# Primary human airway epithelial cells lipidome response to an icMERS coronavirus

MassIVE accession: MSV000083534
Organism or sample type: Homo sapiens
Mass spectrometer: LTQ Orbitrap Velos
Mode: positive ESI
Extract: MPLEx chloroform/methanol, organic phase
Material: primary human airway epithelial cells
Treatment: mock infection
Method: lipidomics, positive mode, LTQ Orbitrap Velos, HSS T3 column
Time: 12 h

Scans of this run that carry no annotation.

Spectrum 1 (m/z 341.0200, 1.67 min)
341.017(999);324.986(304);298.830(94);239.909(54);223.146(45);209.079(193);122.136(61)

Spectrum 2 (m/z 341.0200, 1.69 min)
332.409(77);325.006(112);324.205(160);323.151(999);322.175(369);314.197(175);305.148(145);299.978(197);299.100(125);283.112(111);281.969(91);280.950(513);279.174(153);278.263(84);263.131(92);253.263(132);251.209(161);236.045(100);209.095(105);193.172(104);183.873(85);139.119(145)

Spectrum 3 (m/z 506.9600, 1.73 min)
489.739(271);488.860(999);479.104(227);473.372(113);471.289(188);466.097(87);465.148(114);463.269(208);447.652(107);447.039(624);445.254(89);432.932(103);427.190(119);425.188(114);419.223(147);417.467(120);409.072(137);403.053(152);380.999(132);379.246(216);303.282(98);209.078(100)

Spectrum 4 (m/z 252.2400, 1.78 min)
236.093(35);234.190(80);225.081(32);210.162(38);195.995(26);195.242(134);180.908(33);180.193(999);155.190(41);154.025(41);153.102(259);152.074(26);138.070(331);113.087(32)

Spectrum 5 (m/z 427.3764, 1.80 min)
419.277(23);410.005(52);409.059(127);383.055(32);371.283(25);367.995(24);366.838(122);336.978(32);330.062(29);329.075(45);315.331(153);313.266(22);297.063(62);287.349(317);283.117(25);269.216(999);267.231(20);255.292(20);185.215(38);129.063(217)

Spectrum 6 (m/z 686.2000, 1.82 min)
669.402(120);668.586(208);658.278(22);626.054(21);588.528(33);577.619(25);504.073(39);501.433(21);447.245(72);431.153(999);430.107(431);429.140(554);371.111(47);360.145(30);357.134(258);356.140(103);355.077(56);353.184(35);343.001(201);342.112(79);341.139(47);283.191(31)

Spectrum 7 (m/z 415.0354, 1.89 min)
397.772(151);396.972(999);384.911(140);382.947(70);380.249(96);373.883(64);371.210(261);369.381(139);355.119(443);349.126(98);339.345(72);328.115(103);327.060(174);319.189(98);317.191(232);314.100(77);309.229(119);283.211(115);276.123(75);227.849(88);209.122(107);133.095(113)

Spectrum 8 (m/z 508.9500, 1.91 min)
494.436(71);492.164(53);491.138(999);490.464(224);479.403(63);452.178(47);451.186(52);449.160(460);447.425(72);435.218(64);424.034(50);421.171(108);419.214(56);411.041(191);395.345(110);336.210(116);334.975(134);333.228(112);309.221(68);305.175(73);253.138(59);203.235(68)

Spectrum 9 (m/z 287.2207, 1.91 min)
183.068(27);178.069(46);177.067(999);174.123(27);160.976(38);128.952(50);111.020(47);106.909(28);98.984(43)

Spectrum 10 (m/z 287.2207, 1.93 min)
271.177(94);270.328(356);269.089(695);260.196(245);253.230(101);251.078(102);246.101(280);245.019(159);243.092(101);229.251(336);228.031(124);227.088(261);225.839(125);223.080(148);205.183(81);199.153(102);195.146(127);177.132(999);164.123(108);163.108(78);139.157(124);128.986(92)

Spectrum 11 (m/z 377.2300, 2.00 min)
360.169(383);359.123(999);341.378(125);336.971(153);336.071(82);335.139(74);333.232(158);331.150(130);326.336(70);321.194(105);318.180(101);317.006(369);315.128(214);310.302(70);299.079(64);289.282(93);282.193(81);279.056(195);265.044(152);209.238(65);203.048(68);159.058(87)

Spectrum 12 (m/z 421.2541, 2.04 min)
404.163(447);403.157(999);393.254(85);385.185(103);379.817(127);379.092(242);378.102(92);377.061(212);375.403(78);363.300(63);362.109(236);360.933(418);357.217(100);344.974(94);341.247(129);333.025(81);325.096(60);324.214(72);323.084(167);321.299(83);280.763(60);236.262(64)

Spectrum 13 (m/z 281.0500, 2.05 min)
281.050(999);263.161(50);263.127(72);263.089(31);262.929(28);254.943(60);246.869(24);224.198(48);221.140(86);165.092(29);151.069(30);137.097(37);135.997(33);115.118(22);115.115(23);106.908(39)

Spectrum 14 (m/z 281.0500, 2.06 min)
264.081(125);263.133(999);262.169(37);253.193(69);245.939(39);245.150(205);239.979(197);239.143(69);238.051(40);237.234(53);235.157(91);223.248(88);221.236(118);210.079(54);209.239(35);203.261(53);185.225(45);182.168(98);177.789(43);169.055(42);151.074(61);123.122(45)

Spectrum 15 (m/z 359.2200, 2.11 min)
351.302(63);342.278(386);341.169(999);327.134(49);318.935(132);317.894(320);316.281(48);314.252(63);313.291(93);311.315(74);301.766(39);300.168(43);299.073(319);285.312(48);283.089(34);271.084(118);269.070(58);253.215(57);241.141(30);187.109(37);178.865(38);153.125(42)

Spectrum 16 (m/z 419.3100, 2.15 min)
402.051(130);401.183(999);378.831(109);378.021(106);376.971(141);375.991(145);363.222(62);361.266(51);359.794(134);359.068(278);355.411(72);342.379(49);338.274(50);321.184(107);314.966(72);304.127(54);299.064(71);293.362(136);275.299(414);271.219(94);221.182(98);127.154(392)

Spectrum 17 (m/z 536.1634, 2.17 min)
503.106(30);415.035(426);359.027(149);355.069(24);344.976(206);341.017(66);326.964(22);299.061(999);281.050(545);239.094(63);225.042(35);223.063(97);221.084(90);167.055(188);149.045(458)

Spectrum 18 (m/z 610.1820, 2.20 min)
489.054(22);418.993(70);415.035(98);400.983(88);373.079(22);355.069(999);344.975(47);299.061(225);285.009(284);281.050(110);239.094(149);225.042(23);221.084(246);167.055(57);149.044(144)

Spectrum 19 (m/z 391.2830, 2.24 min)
375.040(26);374.096(74);373.110(94);347.258(33);330.936(66);279.125(999);278.075(26);261.106(189);260.018(28);167.074(225);148.981(925);113.061(450)

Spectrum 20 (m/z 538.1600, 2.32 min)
417.033(870);416.035(110);415.034(128);361.025(229);359.026(87);346.973(277);345.976(94);344.975(129);343.015(72);301.058(999);300.061(409);299.061(864);283.047(526);282.051(194);281.050(503);225.045(65);223.065(112);221.084(110);167.055(261);151.041(236);150.043(90);149.044(710)

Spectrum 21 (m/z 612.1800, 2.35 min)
420.992(118);417.033(131);402.981(91);357.066(999);356.069(362);355.069(536);346.971(58);301.057(170);300.060(79);299.060(188);287.006(193);286.008(97);285.009(284);283.047(80);281.050(115);241.090(78);239.094(155);223.081(87);222.084(65);221.084(226);167.054(67);149.044(218)

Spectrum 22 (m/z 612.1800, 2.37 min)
595.144(86);593.985(32);579.315(52);577.646(33);514.425(28);491.141(29);417.164(22);373.160(53);371.172(33);357.092(999);356.111(315);355.071(570);283.064(49);281.074(45);269.035(34);268.042(24);223.113(37);221.114(67)

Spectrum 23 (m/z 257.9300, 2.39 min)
241.166(999);240.260(131);239.245(128);235.140(69);230.257(44);217.902(71);216.857(429);215.180(23);203.191(20);202.103(22);200.032(35);199.184(27);197.159(147);192.244(32);183.158(46)

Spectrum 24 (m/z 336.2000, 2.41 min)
319.297(731);318.239(999);308.358(69);302.181(58);301.293(266);294.928(111);294.128(57);291.258(127);289.322(85);280.095(90);278.252(47);276.239(125);264.072(64);259.258(62);245.118(61);241.247(52);238.066(73);220.113(52);141.070(101);115.080(170);113.080(114);101.056(116)

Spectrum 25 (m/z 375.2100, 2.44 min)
358.043(623);357.119(999);345.119(132);342.996(102);340.165(127);335.313(143);334.120(194);333.069(497);331.120(337);329.266(107);317.102(132);315.991(294);315.093(704);310.263(209);300.006(138);298.337(205);285.248(164);277.039(148);276.261(94);237.186(128);213.120(103);170.182(110)

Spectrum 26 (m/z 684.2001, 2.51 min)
523.170(23);475.001(46);429.088(333);418.993(48);415.042(38);400.984(98);359.027(999);355.070(589);341.017(435);299.061(190);285.008(194);281.050(110);270.302(23);248.838(22);239.094(168);225.042(258);223.063(51);221.084(303);204.987(21);169.851(21);167.055(89);149.045(255)

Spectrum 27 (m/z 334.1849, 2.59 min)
317.253(999);299.272(568);298.140(143);293.964(329);277.258(118);275.076(127);274.265(255);267.169(123);262.039(328);260.314(135);257.179(146);255.303(148);221.045(136);209.196(169);169.154(285);149.169(122);144.981(274);117.154(132);115.073(261);113.027(170);101.123(392);82.994(181)

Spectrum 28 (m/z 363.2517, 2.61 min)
346.240(103);345.117(465);335.362(46);322.021(96);319.370(37);303.238(43);287.346(61);286.164(35);266.216(22);265.190(160);253.018(21);247.123(999);222.154(32);215.187(32);191.022(51);163.051(31);148.993(126);112.106(26);110.877(26);99.068(350)

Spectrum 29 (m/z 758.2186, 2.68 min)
749.088(46);741.205(159);740.258(126);723.582(29);722.324(65);683.249(36);660.236(67);645.496(36);628.334(40);615.287(41);571.032(42);519.324(68);503.090(773);458.227(46);456.347(39);429.017(428);415.094(184);355.161(196);341.000(56);281.075(999);267.055(44);221.049(43)

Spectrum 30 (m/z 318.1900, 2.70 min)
302.345(35);301.177(999);300.161(618);286.220(74);283.176(169);277.331(42);275.129(75);262.287(39);259.004(62);255.236(226);243.194(125);241.242(34);229.012(45);183.922(73);169.058(88);157.110(278);155.112(119);141.092(52);115.105(62);113.150(81);109.057(75);101.076(54)

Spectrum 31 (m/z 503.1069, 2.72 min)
486.359(418);485.325(866);484.387(132);468.376(139);459.305(179);458.301(228);457.366(186);447.349(85);441.249(159);440.351(145);439.238(227);415.707(85);415.100(380);405.041(390);403.239(102);389.375(130);383.285(129);341.062(122);281.018(999);253.091(90);243.085(84);221.085(117)

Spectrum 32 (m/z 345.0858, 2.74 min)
331.323(41);328.176(440);327.095(999);322.738(51);317.287(83);314.160(46);311.003(63);310.219(61);308.147(74);301.073(75);300.160(193);287.027(50);282.152(80);277.329(48);251.021(49);245.158(39);243.144(48);239.233(51);225.187(53);185.076(47);183.203(81);149.069(86)

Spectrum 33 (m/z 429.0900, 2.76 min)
412.216(135);411.147(252);397.214(32);393.280(25);385.303(46);384.197(64);383.357(41);369.176(28);366.355(29);358.991(67);345.301(21);341.971(21);341.001(999);318.974(90)

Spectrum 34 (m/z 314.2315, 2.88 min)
298.016(26);297.173(397);296.162(999);279.183(21);278.207(47);269.158(44);268.336(30);256.152(35);250.187(25);185.232(21);179.031(104);161.013(45);136.031(611);97.009(92)

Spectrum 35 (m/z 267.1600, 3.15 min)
250.122(30);249.158(999);239.129(52);231.186(131);225.051(40);221.152(174);209.175(154);207.217(145);203.229(97);197.086(37);193.182(31);191.210(30);185.135(30);179.148(36);169.107(217);167.122(39);165.159(27);153.186(29);139.162(32);136.061(34);123.038(155);121.126(45)

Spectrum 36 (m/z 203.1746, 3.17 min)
189.084(85);186.104(484);185.156(999);172.085(64);171.062(586);167.062(38);162.057(117);161.192(205);159.113(145);158.091(40);157.089(109);145.188(140);143.106(90);135.099(27);133.014(70);129.059(52);128.067(67);119.140(31);111.114(100);100.980(52);97.095(47);90.127(49)

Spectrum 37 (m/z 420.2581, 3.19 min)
403.220(999);402.243(735);388.291(64);385.129(390);375.287(164);374.289(71);360.329(73);357.260(171);346.254(70);343.236(75);291.189(276);290.250(229);238.041(440);215.145(72);169.164(79);157.113(97);123.105(108);115.125(68);113.050(96);101.089(67);99.138(85);97.111(68)

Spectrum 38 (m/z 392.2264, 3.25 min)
383.293(114);375.222(665);374.209(999);357.243(260);349.186(166);348.310(167);347.202(183);335.154(117);334.188(175);333.178(223);332.257(385);310.117(384);280.142(154);279.213(130);262.197(94);229.053(113);228.059(250);227.024(152);157.071(134);149.999(111);149.013(180);113.091(222)

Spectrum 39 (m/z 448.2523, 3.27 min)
439.835(144);432.202(177);431.242(571);430.229(396);413.325(113);412.369(151);405.350(103);397.308(65);390.278(161);389.334(119);388.257(213);367.020(331);366.138(556);365.343(100);345.277(67);318.233(126);285.791(68);284.997(999);284.065(460);283.088(72);169.013(111);99.089(87)

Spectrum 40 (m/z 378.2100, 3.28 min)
296.083(34);214.081(999);128.953(32)

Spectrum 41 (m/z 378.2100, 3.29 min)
361.214(91);360.217(110);335.313(36);320.286(47);319.244(44);318.149(101);304.221(37);296.990(53);296.069(999);292.903(46);248.111(24);214.038(232);111.104(21);99.099(25)

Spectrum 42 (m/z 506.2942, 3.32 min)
489.349(154);484.152(254);477.039(163);462.235(62);460.339(51);448.233(145);447.211(96);446.197(315);439.350(236);432.272(49);425.235(208);424.114(999);423.004(56);418.213(51);391.203(75);385.095(88);342.963(56);342.125(433);341.192(161);293.054(94);285.078(108);269.109(174)

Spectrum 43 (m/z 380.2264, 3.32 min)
362.199(230);340.881(214);320.154(485);316.927(140);292.196(145);292.158(245);283.018(102);265.102(92);257.175(76);252.014(84);232.138(152);216.070(999);215.065(406);209.076(100);204.116(89);164.920(611);134.018(925);128.953(496);121.849(92);106.909(112)

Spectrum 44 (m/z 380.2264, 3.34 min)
363.241(67);362.204(126);349.433(26);336.158(47);322.184(21);320.154(34);299.833(22);299.074(999);298.042(417);297.193(55);262.009(21);217.057(249);216.078(28)

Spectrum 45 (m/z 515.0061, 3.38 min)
498.372(256);496.885(107);466.231(48);458.138(49);455.236(150);433.026(999);432.089(57);399.339(98);385.247(62);383.252(64);369.305(41);367.169(105);325.248(73);309.171(41);304.262(56);269.177(81);268.171(73);255.109(55);253.212(105);239.190(44);238.214(64);226.127(85)

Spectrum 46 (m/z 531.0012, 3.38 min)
512.387(253);500.733(355);496.364(420);487.133(999);486.305(227);473.041(341);471.078(180);469.060(246);456.806(201);453.457(151);449.087(632);446.978(208);443.076(393);413.274(155);411.097(286);391.297(155);385.373(252);345.127(181);341.258(204);325.244(445);269.131(162);230.834(213)

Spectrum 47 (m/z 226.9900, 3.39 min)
210.268(46);209.135(449);208.196(55);199.156(46);195.143(135);191.167(137);190.134(26);185.116(70);181.218(76);169.131(999);167.056(44);156.107(21);153.105(37);144.978(162);138.146(38);129.009(48);126.032(39);113.111(29);98.122(32)

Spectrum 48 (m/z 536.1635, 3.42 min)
503.107(30);415.036(488);359.028(154);355.069(24);344.976(233);341.017(69);326.965(24);299.061(999);281.051(592);239.095(62);225.043(30);223.063(114);221.084(113);167.055(210);149.045(514)

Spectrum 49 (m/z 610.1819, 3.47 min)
418.994(87);415.035(100);400.984(84);355.069(999);344.976(45);299.061(202);285.009(306);281.051(119);239.095(151);221.084(252);167.055(61);149.045(160)

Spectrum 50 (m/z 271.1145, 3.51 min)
271.112(270);223.006(45);198.905(284);197.079(207);186.911(209);146.831(52);140.143(332);133.967(55);128.953(999);124.831(64);123.042(161)

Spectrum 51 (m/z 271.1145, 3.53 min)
254.168(187);253.236(999);243.140(342);239.894(66);239.258(322);225.075(276);199.204(119);197.062(678);184.196(50);181.093(140);173.027(102);171.141(67);165.137(187);147.107(64);140.127(129);137.155(158);129.009(57);124.996(101);123.070(261);121.114(73);112.905(43);107.000(74)

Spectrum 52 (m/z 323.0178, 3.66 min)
305.026(999);301.961(77);280.866(64);280.165(35);263.237(150);251.090(82);239.108(58);225.032(47);221.096(72);220.163(43);205.026(37);203.124(68);197.235(45);182.163(59);155.113(50);150.117(38);143.180(72);123.161(31)

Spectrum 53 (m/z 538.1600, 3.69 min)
417.033(770);416.036(95);415.034(104);361.025(201);359.027(76);346.973(283);344.975(95);343.013(118);301.058(999);300.061(360);299.061(906);283.047(561);282.051(182);281.050(412);239.095(81);223.064(98);221.084(103);169.052(89);167.055(260);151.041(176);150.043(79);149.044(753)

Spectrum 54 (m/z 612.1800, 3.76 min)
420.990(108);417.034(150);402.979(70);357.066(999);356.069(386);355.069(612);301.058(172);300.062(96);299.061(137);287.006(186);286.008(103);285.009(249);283.049(67);281.050(108);241.092(82);239.095(167);223.080(122);222.084(69);221.084(291);167.055(80);151.040(53);149.044(259)

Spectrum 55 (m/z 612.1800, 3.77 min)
595.065(140);593.892(47);579.241(95);514.157(22);373.182(80);371.113(58);357.885(46);357.072(999);356.063(351);355.064(596);283.088(33);281.098(40);221.092(45)

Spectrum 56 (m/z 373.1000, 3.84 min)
364.082(60);357.073(999);356.218(323);355.174(425);345.126(46);341.142(83);326.256(52);317.205(46);315.232(64);313.160(120);311.111(65);281.084(50);275.183(57);259.117(68);253.202(112);185.113(69);174.067(58);173.159(75);171.186(130);169.117(61);156.141(54);140.090(69)

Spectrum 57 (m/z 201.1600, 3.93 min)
184.109(186);183.137(543);173.114(128);171.143(440);169.029(35);168.208(343);159.977(186);156.108(494);155.095(185);153.194(55);145.118(101);141.053(43);138.128(846);129.015(35);128.106(31);123.136(127);112.111(54);111.042(70);102.042(173);100.107(36);74.064(999)

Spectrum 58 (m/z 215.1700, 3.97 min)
198.178(89);197.141(385);185.218(230);181.155(177);169.163(68);157.125(142);156.118(307);155.116(492);141.119(70);140.125(197);138.088(223);137.131(90);127.104(76);123.044(514);121.088(144);116.125(77);115.055(71);109.125(75);99.063(731);97.072(999);95.131(86);74.091(389)

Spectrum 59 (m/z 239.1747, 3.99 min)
222.123(235);221.093(999);207.161(74);203.110(101);197.965(36);197.166(31);195.137(94);193.228(80);182.191(75);181.112(78);179.110(106);177.079(186);167.123(33);166.159(85);155.098(23);151.124(59);139.134(56);138.097(37);133.035(562);123.043(115);111.029(46);89.041(123)

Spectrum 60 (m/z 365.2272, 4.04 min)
307.146(740);235.921(592);203.052(999);193.078(582);190.785(723);100.891(514);98.891(552)

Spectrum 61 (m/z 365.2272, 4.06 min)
348.241(218);347.175(999);337.240(110);333.318(50);331.188(66);329.114(57);321.244(108);319.359(95);309.249(61);307.213(148);305.178(340);303.267(84);301.046(62);291.295(40);268.185(44);262.315(79);261.318(80);249.266(38);195.181(38);187.173(41);119.121(34);97.055(40)

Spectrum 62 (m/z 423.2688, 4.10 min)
415.958(53);408.316(55);407.025(64);406.305(149);405.161(999);388.432(92);379.202(201);365.337(157);363.283(166);360.328(67);355.851(52);347.197(114);335.293(74);325.181(68);323.194(66);319.203(70);303.199(65);279.044(56);251.204(55);239.270(58);225.099(50);99.134(55)

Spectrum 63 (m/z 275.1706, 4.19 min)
258.157(562);257.180(217);247.231(46);240.150(75);239.204(25);231.176(25);229.222(36);215.268(28);202.079(42);187.156(39);59.090(999)
